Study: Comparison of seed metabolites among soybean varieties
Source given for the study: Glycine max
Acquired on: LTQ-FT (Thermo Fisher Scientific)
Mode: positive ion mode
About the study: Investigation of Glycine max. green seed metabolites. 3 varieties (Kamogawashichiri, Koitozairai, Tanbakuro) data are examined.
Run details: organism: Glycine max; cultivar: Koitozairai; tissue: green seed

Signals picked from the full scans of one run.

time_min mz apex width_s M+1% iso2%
22.61 810.395 1.4e3 67 - -
22.65 266.232 2.1e3 50 - -
22.65 1119.559 1.9e3 8 - -
22.70 775.701 5.8e3 9 - -
22.70 969.947 5.2e3 12 - -
22.70 778.738 3.8e3 8 - -
22.70 775.679 3.3e3 14 - -
22.70 579.148 2.4e3 15 - -
22.70 579.102 2.0e3 9 - -
22.70 1101.534 1.7e3 28 - -
22.73 775.968 5.8e3 14 74 -
22.73 596.160 3.0e3 13 - -
22.73 970.200 2.6e3 17 - -
22.73 776.260 1.9e3 17 - -
22.73 579.113 1.8e3 15 - -
22.73 609.267 1.8e3 101 - -
22.77 775.498 2.1e3 14 - -
22.77 433.117 2.0e3 9 - -
22.77 304.641 1.2e3 67 - -
22.81 1062.374 6.3e3 9 - -
22.81 639.175 6.1e3 12 55 -
22.81 1031.400 5.1e3 9 - -
22.81 415.091 3.7e3 10 - -
22.81 1118.812 2.6e3 19 - -
22.81 1102.753 2.3e3 22 - -
22.81 415.081 1.8e3 12 - -
22.81 1101.577 1.6e3 22 - -
22.81 376.048 1.6e3 261 - -
22.81 378.046 1.2e3 30 - -
22.85 904.174 4.9e3 14 - -
22.85 1031.199 4.8e3 12 - -
22.85 433.105 4.6e3 18 - -
22.85 657.198 3.0e3 14 - -
22.85 412.217 2.9e3 9 - -
22.85 903.170 2.5e3 10 - -
22.85 1119.692 2.2e3 48 - -
22.85 1101.613 2.0e3 24 88 -
22.89 639.183 5.6e3 12 - -
22.89 1129.710 3.8e3 12 - -
22.89 433.090 2.3e3 20 - -
23.00 511.204 6.3e3 10 - -
23.04 1127.168 3.9e3 12 52 -
23.04 522.121 3.0e3 18 - -
23.04 627.155 2.6e3 14 - -
23.04 519.015 2.5e3 14 - -
23.04 173.031 2.5e3 14 - -
23.04 519.186 2.4e3 14 - -
23.04 626.198 2.1e3 14 - -
23.07 259.544 5.2e3 14 31 -
23.07 259.548 5.0e3 16 32 -
23.07 173.035 4.8e3 10 - -
23.07 1037.264 4.6e3 14 - -
23.07 1217.283 4.2e3 10 65 -
23.07 173.038 3.8e3 12 - -
23.07 519.038 3.8e3 14 - -
23.07 519.030 3.7e3 16 - -
23.07 518.612 2.5e3 10 - -
23.07 519.194 2.2e3 10 - -
23.07 519.202 2.1e3 16 - -
23.07 626.145 2.0e3 18 - -
23.07 259.568 1.9e3 12 - -
23.07 380.038 1.9e3 59 - -
23.07 259.539 1.9e3 10 - -
23.07 380.023 1.2e3 91 - -
23.10 259.564 4.7e3 16 - -
23.10 1054.246 4.1e3 16 - -
23.10 591.134 4.0e3 12 - -
23.10 173.038 3.9e3 12 - -
23.10 518.602 3.5e3 10 - -
23.10 1494.918 3.2e3 34 - -
23.10 1128.311 3.0e3 10 - -
23.10 609.132 2.2e3 12 - -
23.10 173.033 2.0e3 12 - -
23.10 376.019 2.0e3 12 - -
23.10 1101.577 1.9e3 26 - -
23.10 376.049 1.8e3 21 - -
23.10 249.206 1.8e3 17 - -
23.10 173.037 1.7e3 14 - -
23.13 173.035 4.9e3 12 - -
23.13 518.593 4.8e3 12 - -
23.13 173.034 4.1e3 16 - -
23.13 1127.127 3.8e3 10 - -
23.13 609.159 3.7e3 22 - -
23.13 536.140 3.3e3 18 - -
23.13 1127.083 3.0e3 12 64 -
23.13 519.177 2.9e3 16 - -
23.13 1038.315 2.2e3 12 - -
23.13 1038.347 2.1e3 14 - -
23.13 1037.011 2.0e3 8 116 -
23.13 266.233 1.7e3 35 - -
23.13 304.573 1.7e3 14 - -
23.13 518.990 1.6e3 14 - -
23.13 173.030 1.4e3 12 - -
23.13 1101.532 1.3e3 58 - -
23.17 627.175 3.1e3 16 - -
23.17 519.023 2.4e3 18 - -
23.20 1101.783 2.0e3 54 - -
23.23 798.357 4.1e3 26 - -
23.23 378.040 2.7e3 23 - -
23.23 810.387 1.3e3 17 - -
23.27 997.695 4.5e3 7 64 -
23.27 798.958 3.5e3 29 - -
23.27 798.156 2.2e3 22 - -
23.31 798.558 4.9e3 24 - -
23.31 798.758 4.5e3 19 - -
23.31 1187.409 3.9e3 10 - -
23.31 891.770 2.4e3 20 - -
23.31 403.074 1.9e3 10 - -
23.35 579.112 6.2e3 12 - -
23.35 596.137 5.9e3 12 - -
23.35 597.144 3.8e3 12 39 -
23.35 638.172 3.7e3 12 - -
23.35 385.083 2.1e3 15 - -
23.35 561.138 1.9e3 15 - -
23.35 561.103 1.8e3 13 - -
23.39 579.150 4.8e3 12 - -
23.39 596.180 4.3e3 12 - -
23.39 235.182 4.0e3 7 - -
23.39 997.445 2.1e3 12 - -
23.39 403.094 1.9e3 12 - -
23.39 597.153 1.3e3 12 - -
23.43 249.206 1.6e3 30 - -
23.43 1118.604 1.3e3 17 - -
23.47 1261.587 5.4e3 13 - -
23.47 810.371 1.8e3 32 - -
23.56 1102.619 1.4e3 30 - -
23.60 461.202 3.3e3 7 - -
23.64 1123.679 3.4e3 17 88 -
23.64 1118.781 1.7e3 45 107 -
23.64 1119.643 1.5e3 28 - -
23.64 1119.817 1.1e3 28 - -
23.64 235.187 8.3e2 12 - -
23.68 376.019 2.0e3 67 - -
23.72 260.562 4.3e3 15 - -
23.72 1353.636 3.3e3 20 100 -
23.72 1118.552 1.2e3 23 - -
23.76 579.135 3.3e3 15 - -
23.76 378.015 2.2e3 23 - -
23.76 1118.868 1.0e3 20 - -
23.80 596.160 5.4e3 13 - -
23.80 379.039 3.7e3 383 - -
23.80 980.188 3.5e3 24 - -
23.85 772.948 5.7e3 30 - -
23.85 784.353 4.7e3 24 - -
23.85 1243.579 2.4e3 11 - -
23.85 1102.535 1.3e3 25 - -
23.89 785.354 6.3e3 11 - -
23.89 965.934 5.6e3 30 - -
23.89 623.221 3.2e3 16 - -
23.89 773.394 1.9e3 11 - -
23.89 773.376 1.9e3 24 93 -
23.89 773.509 1.8e3 25 - -
23.89 784.797 1.4e3 11 - -
23.89 966.117 1.3e3 30 - -
23.89 966.878 1.2e3 13 - -
23.89 378.049 1.0e3 16 - -
23.94 784.511 1.4e3 25 - -
23.98 943.527 6.0e3 11 62 -
23.98 304.635 1.6e3 31 - -
24.03 773.176 1.4e3 25 - -
24.03 810.893 1.4e3 44 - -
24.03 784.665 1.3e3 16 - -
24.07 1105.580 3.6e3 11 83 -
24.07 1101.642 1.3e3 41 - -
24.17 378.015 2.6e3 25 - -
24.17 304.640 1.5e3 43 - -
24.21 677.822 5.8e3 11 - -
24.21 975.518 3.5e3 14 - -
24.21 540.613 3.2e3 17 - -
24.21 1335.624 2.2e3 60 - -
24.21 1118.553 9.8e2 19 111 -
24.21 376.054 8.8e2 33 - -
24.26 1331.593 4.8e3 14 68 -
24.30 1307.512 1.7e3 8 - -
24.30 810.827 1.1e3 60 - -
24.30 611.288 1.0e3 25 - -
24.30 1123.610 7.4e2 25 - -
24.35 945.508 4.2e3 8 - -
24.35 807.771 3.6e3 46 - -
24.35 378.039 3.5e3 20 - -
24.35 807.971 3.0e3 22 - -
24.35 1008.461 2.6e3 28 - -
24.40 807.570 6.4e3 25 - -
24.40 807.371 5.3e3 30 - -
24.40 378.016 2.6e3 43 - -
24.40 469.354 2.4e3 44 - -
24.40 645.314 2.1e3 17 - -
24.40 810.394 2.0e3 47 - -
24.40 626.280 1.5e3 288 - -
24.40 1009.145 1.2e3 14 - -
24.40 378.051 7.4e2 14 - -
24.44 1008.960 5.7e3 30 73 -
24.44 807.170 4.7e3 25 - -
24.44 806.971 2.0e3 32 - -
24.44 1120.756 1.4e3 17 - -
24.44 810.326 1.4e3 39 - -
24.44 1123.711 1.1e3 41 - -
24.44 810.849 9.4e2 22 - -
24.44 807.525 9.0e2 30 - -
24.49 1301.585 4.2e3 8 - -
